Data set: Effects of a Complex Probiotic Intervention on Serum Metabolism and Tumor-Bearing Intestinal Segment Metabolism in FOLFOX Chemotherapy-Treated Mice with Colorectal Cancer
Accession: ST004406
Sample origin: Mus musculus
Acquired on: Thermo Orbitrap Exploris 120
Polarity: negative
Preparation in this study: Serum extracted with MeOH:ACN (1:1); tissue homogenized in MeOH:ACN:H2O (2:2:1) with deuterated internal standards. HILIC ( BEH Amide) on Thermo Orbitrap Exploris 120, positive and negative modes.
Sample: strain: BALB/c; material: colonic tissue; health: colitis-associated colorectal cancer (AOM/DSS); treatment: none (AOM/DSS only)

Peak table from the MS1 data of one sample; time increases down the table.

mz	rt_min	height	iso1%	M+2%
523.018	2.76	2.1e5	35	-
425.039	2.76	2.0e5	37	27
220.995	2.76	1.8e5	-	-
525.992	2.76	9.9e4	-	-
541.968	2.76	9.9e4	-	-
119.946	2.76	9.0e4	-	-
203.103	2.77	6.3e5	10	-
268.993	2.77	2.7e5	-	-
137.035	2.77	1.7e5	-	-
194.905	2.77	9.0e4	-	-
333.986	2.78	5.4e5	-	-
417.999	2.78	4.7e5	-	-
413.014	2.78	4.3e5	-	-
428.990	2.78	4.3e5	-	-
433.973	2.78	4.1e5	-	-
363.997	2.78	3.9e5	-	-
349.963	2.78	2.4e5	-	-
308.055	2.78	1.1e5	-	-
283.991	2.78	8.6e4	-	-
387.106	2.79	6.2e5	15	-
305.248	2.79	4.8e5	-	-
134.894	2.79	1.6e5	-	-
309.279	2.79	1.4e5	-	-
316.033	2.79	1.3e5	-	-
1062.612	2.81	1.1e6	-	-
874.593	2.81	9.4e5	64	-
79.957	2.81	6.8e5	-	-
125.006	2.81	5.7e5	-	-
947.588	2.81	5.5e5	58	-
1146.098	2.81	5.2e5	56	57
885.082	2.81	5.0e5	-	-
1135.110	2.81	4.8e5	104	-
1072.603	2.81	4.7e5	100	-
1011.093	2.81	4.6e5	55	-
886.079	2.81	4.5e5	-	-
1010.095	2.81	4.2e5	-	-
374.035	2.81	4.0e5	-	-
1081.589	2.81	3.6e5	38	50
955.575	2.81	3.5e5	74	-
1135.611	2.81	2.9e5	173	-
1019.081	2.81	2.7e5	-	-
894.067	2.81	2.6e5	-	-
83.231	2.81	2.4e5	-	-
97.122	2.81	2.3e5	-	-
1073.103	2.81	2.3e5	202	-
822.575	2.81	1.7e5	60	-
823.574	2.81	1.7e5	-	-
1081.091	2.81	1.5e5	-	-
628.057	2.81	1.4e5	-	-
398.079	2.81	1.3e5	-	-
503.042	2.81	1.3e5	-	-
417.321	2.81	1.1e5	-	-
223.932	2.81	1.1e5	-	-
185.021	2.82	7.8e5	-	-
1021.085	2.82	7.7e5	44	46
327.232	2.82	7.1e5	-	-
338.011	2.82	4.6e5	-	-
1037.058	2.82	4.2e5	-	-
1011.594	2.82	2.7e5	95	-
1080.590	2.82	2.7e5	-	-
331.263	2.82	2.6e5	-	-
125.004	2.82	2.2e5	-	-
1162.072	2.82	2.2e5	57	-
1199.116	2.82	2.0e5	-	-
1039.056	2.82	1.9e5	73	-
244.129	2.82	1.9e5	-	-
1155.082	2.82	1.9e5	-	-
956.076	2.82	1.4e5	186	-
959.573	2.82	1.4e5	-	-
966.563	2.82	1.3e5	-	-
771.056	2.83	1.2e6	23	40
896.071	2.83	8.6e5	35	42
787.030	2.83	7.0e5	20	37
912.044	2.83	5.1e5	-	-
403.101	2.83	4.4e5	-	-
648.035	2.83	3.1e5	18	-
227.128	2.83	3.1e5	-	-
914.041	2.83	2.0e5	-	-
181.028	2.83	1.7e5	-	-
433.068	2.83	1.7e5	-	-
1030.069	2.83	1.5e5	-	-
306.251	2.83	1.3e5	-	-
904.059	2.83	1.1e5	-	-
1184.048	2.83	9.1e4	-	-
646.044	2.84	1.0e6	-	-
537.004	2.84	1.0e6	13	23
662.016	2.84	7.6e5	17	30
187.002	2.84	2.9e5	-	-
934.023	2.84	2.8e5	29	43
205.064	2.84	2.2e5	-	-
918.049	2.84	2.1e5	-	-
647.040	2.84	2.1e5	-	-
105.019	2.84	2.0e5	-	-
1059.036	2.84	1.7e5	-	-
1043.061	2.84	1.4e5	49	64
415.305	2.84	1.1e5	-	-
282.999	2.84	1.1e5	-	-
522.019	2.84	8.8e4	-	-
1061.032	2.84	8.6e4	-	-
166.028	2.84	8.5e4	-	-
